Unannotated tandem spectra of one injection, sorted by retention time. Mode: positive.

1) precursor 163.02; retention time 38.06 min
- abundant (>30%): 163.019
- less abundant (10-30%): 105.034 139.019
- low abundance (<10%): 122.898 72.977 85.021

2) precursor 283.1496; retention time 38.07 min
- abundant (>30%): 114.962 171.025
- low abundance (<10%): 265.792 114.900

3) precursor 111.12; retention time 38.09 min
- abundant (>30%): 69.071 55.055
- low abundance (<10%): 83.050

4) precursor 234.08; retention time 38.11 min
- abundant (>30%): 144.993 234.076 128.954
- less abundant (10-30%): 185.017 88.022 139.092
- low abundance (<10%): 61.007

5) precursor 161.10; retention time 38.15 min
- abundant (>30%): 161.097
- less abundant (10-30%): 119.020 133.065
- low abundance (<10%): 137.031 113.085

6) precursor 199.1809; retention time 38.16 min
- abundant (>30%): 74.097 199.182 100.077
- less abundant (10-30%): 69.071 111.118
- low abundance (<10%): 95.061 190.805 152.954 102.960

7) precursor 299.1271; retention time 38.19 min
- abundant (>30%): 187.002 130.939
- less abundant (10-30%): 243.066 153.014
- low abundance (<10%): 57.071 256.254 238.224 105.039 77.001 184.114

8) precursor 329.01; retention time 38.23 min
- abundant (>30%): 98.985
- less abundant (10-30%): 174.993 252.999
- low abundance (<10%): 176.990 131.037 55.918 56.903 62.027

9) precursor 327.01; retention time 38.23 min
- abundant (>30%): 98.985 174.993
- less abundant (10-30%): 251.000

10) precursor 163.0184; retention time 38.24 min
- abundant (>30%): 163.019
- less abundant (10-30%): 105.034
- low abundance (<10%): 139.019 121.009 121.065 90.093

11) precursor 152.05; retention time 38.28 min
- abundant (>30%): 152.048
- less abundant (10-30%): 59.074 58.066
- low abundance (<10%): 124.078 113.132

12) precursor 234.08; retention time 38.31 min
- abundant (>30%): 234.078 144.994 128.954
- less abundant (10-30%): 88.023
- low abundance (<10%): 71.060 51.980

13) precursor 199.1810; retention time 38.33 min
- abundant (>30%): 74.098 199.182 111.118
- less abundant (10-30%): 100.077 69.071
- low abundance (<10%): 95.061 154.133

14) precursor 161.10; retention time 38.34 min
- abundant (>30%): 161.097 119.020
- less abundant (10-30%): 133.066
- low abundance (<10%): 103.051 118.922 137.030 79.963

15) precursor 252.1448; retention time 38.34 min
- abundant (>30%): 252.144 98.985 104.108
- low abundance (<10%): 184.150 174.993 132.102 59.050 77.934

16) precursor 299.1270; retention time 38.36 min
- abundant (>30%): 187.002 130.939
- less abundant (10-30%): 243.065
- low abundance (<10%): 153.015 57.071 119.097 183.898 212.268 147.185 70.945 50.017

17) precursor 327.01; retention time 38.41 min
- abundant (>30%): 98.985 174.993
- low abundance (<10%): 251.001 79.988 77.092

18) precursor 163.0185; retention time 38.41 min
- abundant (>30%): 163.019 105.034
- low abundance (<10%): 121.008 139.019 97.040

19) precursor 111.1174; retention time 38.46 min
- abundant (>30%): 69.071
- less abundant (10-30%): 55.055
- low abundance (<10%): 53.003 83.062

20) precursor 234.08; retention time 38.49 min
- abundant (>30%): 234.076 144.994
- less abundant (10-30%): 128.955 112.074 179.107 88.022 115.139 131.040 92.980

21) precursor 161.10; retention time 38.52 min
- abundant (>30%): 161.097
- less abundant (10-30%): 119.020 133.066
- low abundance (<10%): 98.650 67.582 57.293 66.538

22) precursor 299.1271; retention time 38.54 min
- abundant (>30%): 187.002 130.939
- less abundant (10-30%): 243.065 153.014
- low abundance (<10%): 57.071

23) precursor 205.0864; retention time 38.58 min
- abundant (>30%): 149.024
- less abundant (10-30%): 116.054 57.071
- low abundance (<10%): 149.196

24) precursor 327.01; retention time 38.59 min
- abundant (>30%): 98.985 174.993
- less abundant (10-30%): 251.001
- low abundance (<10%): 238.161 267.327 111.033

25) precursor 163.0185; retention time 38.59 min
- abundant (>30%): 163.019 105.034
- low abundance (<10%): 121.008 145.066 107.931 94.938 57.018

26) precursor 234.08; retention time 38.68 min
- abundant (>30%): 234.076 144.993
- less abundant (10-30%): 128.954 112.074 179.108 88.023
- low abundance (<10%): 72.020 66.033

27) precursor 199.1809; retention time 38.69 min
- abundant (>30%): 74.098 199.182 111.118
- less abundant (10-30%): 100.076 69.071
- low abundance (<10%): 154.135 83.087 95.061 175.193 55.056 95.856 65.989

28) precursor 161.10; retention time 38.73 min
- abundant (>30%): 161.097 119.020
- less abundant (10-30%): 133.065
- low abundance (<10%): 105.071 54.950

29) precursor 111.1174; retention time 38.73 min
- abundant (>30%): 69.071 55.055
- low abundance (<10%): 83.062 68.091

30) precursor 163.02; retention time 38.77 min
- abundant (>30%): 163.019
- less abundant (10-30%): 105.034
- low abundance (<10%): 121.009 139.019 77.082 121.017 68.092

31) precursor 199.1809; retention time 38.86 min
- abundant (>30%): 74.097 199.182 100.077
- less abundant (10-30%): 69.071 111.118
- low abundance (<10%): 144.189 81.941 77.064

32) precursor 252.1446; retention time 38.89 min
- abundant (>30%): 252.145 98.985 104.108
- low abundance (<10%): 132.102 209.087 122.096 72.077

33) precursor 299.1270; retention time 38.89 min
- abundant (>30%): 187.002 130.939
- less abundant (10-30%): 243.065 153.014
- low abundance (<10%): 57.071 95.890

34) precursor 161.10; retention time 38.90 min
- abundant (>30%): 161.097
- less abundant (10-30%): 119.020
- low abundance (<10%): 133.065 152.815 105.072 119.848

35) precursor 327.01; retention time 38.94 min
- abundant (>30%): 98.985 174.994
- less abundant (10-30%): 251.001
- low abundance (<10%): 220.007 253.864 285.817 199.935 89.885

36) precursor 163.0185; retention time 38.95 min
- abundant (>30%): 163.019
- less abundant (10-30%): 105.034
- low abundance (<10%): 139.019

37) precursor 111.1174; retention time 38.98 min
- abundant (>30%): 69.071 55.055
- less abundant (10-30%): 83.061
- low abundance (<10%): 108.965

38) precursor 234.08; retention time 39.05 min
- abundant (>30%): 144.994 234.078 128.954
- less abundant (10-30%): 88.023 220.124 179.107 212.886 210.788

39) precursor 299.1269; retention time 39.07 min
- abundant (>30%): 187.002 130.939
- less abundant (10-30%): 243.065
- low abundance (<10%): 57.071 267.940 150.851 153.014 156.126 74.082 186.839 79.997 87.034 145.867 65.076

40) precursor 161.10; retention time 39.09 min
- abundant (>30%): 161.097
- less abundant (10-30%): 119.020 133.065
- low abundance (<10%): 137.031 88.077 158.060 53.010

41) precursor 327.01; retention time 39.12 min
- abundant (>30%): 98.985 174.993
- less abundant (10-30%): 251.001
- low abundance (<10%): 212.900 107.008 125.001 120.920 109.061 55.010

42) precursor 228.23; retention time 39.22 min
- abundant (>30%): 228.233
- less abundant (10-30%): 83.086 129.055
- low abundance (<10%): 149.907 171.943 178.210 114.962 79.953 58.087

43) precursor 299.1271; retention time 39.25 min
- abundant (>30%): 187.002 130.939
- less abundant (10-30%): 243.064
- low abundance (<10%): 153.015 216.903 75.075

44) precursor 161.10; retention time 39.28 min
- abundant (>30%): 161.097 119.020
- less abundant (10-30%): 133.065
- low abundance (<10%): 137.030 68.102

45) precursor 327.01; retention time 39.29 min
- abundant (>30%): 98.985 174.993
- less abundant (10-30%): 251.002
- low abundance (<10%): 265.012 73.896 140.918 128.998

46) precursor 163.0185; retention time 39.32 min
- abundant (>30%): 163.019
- less abundant (10-30%): 105.035 139.019
- low abundance (<10%): 121.008

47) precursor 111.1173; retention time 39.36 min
- abundant (>30%): 69.071
- less abundant (10-30%): 55.055
- low abundance (<10%): 111.117 83.050 93.070

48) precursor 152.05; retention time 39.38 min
- abundant (>30%): 152.048
- less abundant (10-30%): 59.074 58.066
- low abundance (<10%): 109.102 95.086

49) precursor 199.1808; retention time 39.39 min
- abundant (>30%): 74.098 199.182 100.077
- less abundant (10-30%): 69.071 111.118
- low abundance (<10%): 95.061 150.861 108.981 67.955

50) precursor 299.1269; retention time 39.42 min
- abundant (>30%): 187.002 130.939
- less abundant (10-30%): 243.065
- low abundance (<10%): 153.014 188.005 57.071 174.199 63.037 71.012 176.945

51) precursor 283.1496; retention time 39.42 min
- abundant (>30%): 114.962 171.025
- low abundance (<10%): 135.977 55.038 62.993

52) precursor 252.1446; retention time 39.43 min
- abundant (>30%): 252.145 98.985 104.108
- low abundance (<10%): 174.994 215.834 178.891 57.939 198.028 63.082

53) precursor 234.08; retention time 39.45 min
- abundant (>30%): 234.077 144.994 128.954
- less abundant (10-30%): 179.108

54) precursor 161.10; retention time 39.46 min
- abundant (>30%): 161.097
- less abundant (10-30%): 119.020 133.065
- low abundance (<10%): 137.030 105.072 121.066 63.039

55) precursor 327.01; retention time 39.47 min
- abundant (>30%): 98.985 174.993
- less abundant (10-30%): 251.001
- low abundance (<10%): 263.912

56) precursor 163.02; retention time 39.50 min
- abundant (>30%): 163.019 105.034
- less abundant (10-30%): 139.019
- low abundance (<10%): 88.867

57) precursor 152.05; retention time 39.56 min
- abundant (>30%): 152.048
- less abundant (10-30%): 59.074 58.066
- low abundance (<10%): 113.108 58.087

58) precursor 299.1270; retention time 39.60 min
- abundant (>30%): 187.002 130.939
- less abundant (10-30%): 243.064
- low abundance (<10%): 153.014 225.057 74.921 99.909

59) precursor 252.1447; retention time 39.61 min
- abundant (>30%): 252.145 98.985 104.108
- low abundance (<10%): 132.102 162.101 81.108

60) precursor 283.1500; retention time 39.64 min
- abundant (>30%): 114.962 171.025
- low abundance (<10%): 212.880 248.229

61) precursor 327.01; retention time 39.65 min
- abundant (>30%): 98.985 174.993
- less abundant (10-30%): 251.001
- low abundance (<10%): 209.226 275.168 61.916 50.979

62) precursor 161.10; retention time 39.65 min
- abundant (>30%): 161.097
- less abundant (10-30%): 119.020
- low abundance (<10%): 133.066 133.102 127.860 152.056

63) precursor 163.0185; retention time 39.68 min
- abundant (>30%): 163.019
- less abundant (10-30%): 105.034
- low abundance (<10%): 139.019 85.066

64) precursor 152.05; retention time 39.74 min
- abundant (>30%): 152.048
- less abundant (10-30%): 58.066 59.074
- low abundance (<10%): 107.087 92.125 96.050 50.920 122.110 67.086

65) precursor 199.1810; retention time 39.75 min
- abundant (>30%): 74.098 199.182 100.077
- less abundant (10-30%): 111.118 69.071
- low abundance (<10%): 75.101 150.001 60.082

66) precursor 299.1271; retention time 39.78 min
- abundant (>30%): 187.002 130.939
- less abundant (10-30%): 243.065
- low abundance (<10%): 153.014 57.071 138.884

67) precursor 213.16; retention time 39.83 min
- abundant (>30%): 213.161 88.077
- less abundant (10-30%): 184.921
- low abundance (<10%): 141.864

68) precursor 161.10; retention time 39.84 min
- abundant (>30%): 161.097
- less abundant (10-30%): 119.020 133.066
- low abundance (<10%): 88.960

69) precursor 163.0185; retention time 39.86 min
- abundant (>30%): 163.019
- less abundant (10-30%): 105.034
- low abundance (<10%): 121.009

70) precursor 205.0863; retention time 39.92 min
- abundant (>30%): 149.024
- less abundant (10-30%): 116.054 57.071
- low abundance (<10%): 137.455 159.764 83.453

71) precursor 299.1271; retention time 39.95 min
- abundant (>30%): 187.002 130.939
- less abundant (10-30%): 243.065
- low abundance (<10%): 153.014 57.071 80.930 55.036

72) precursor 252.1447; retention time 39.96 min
- abundant (>30%): 252.144 98.985 104.108
- low abundance (<10%): 110.942 132.103 225.953 135.061

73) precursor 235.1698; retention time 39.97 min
- abundant (>30%): 235.170
- less abundant (10-30%): 179.108 128.954
- low abundance (<10%): 57.071 212.871

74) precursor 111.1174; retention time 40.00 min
- abundant (>30%): 69.071 55.055
- low abundance (<10%): 57.071 70.067

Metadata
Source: Mycobacterium_sp
MS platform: Q Exactive
Preparation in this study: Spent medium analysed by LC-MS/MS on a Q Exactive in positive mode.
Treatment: bacterial isolate incubation in plant exudates
Material: spent medium
Method: Q Exactive, positive mode, LC-MS/MS
Strain: URHB0044
Title: Avena isolates exudates uptake
Keywords: Avena, isolates, exudates, uptake
Accession: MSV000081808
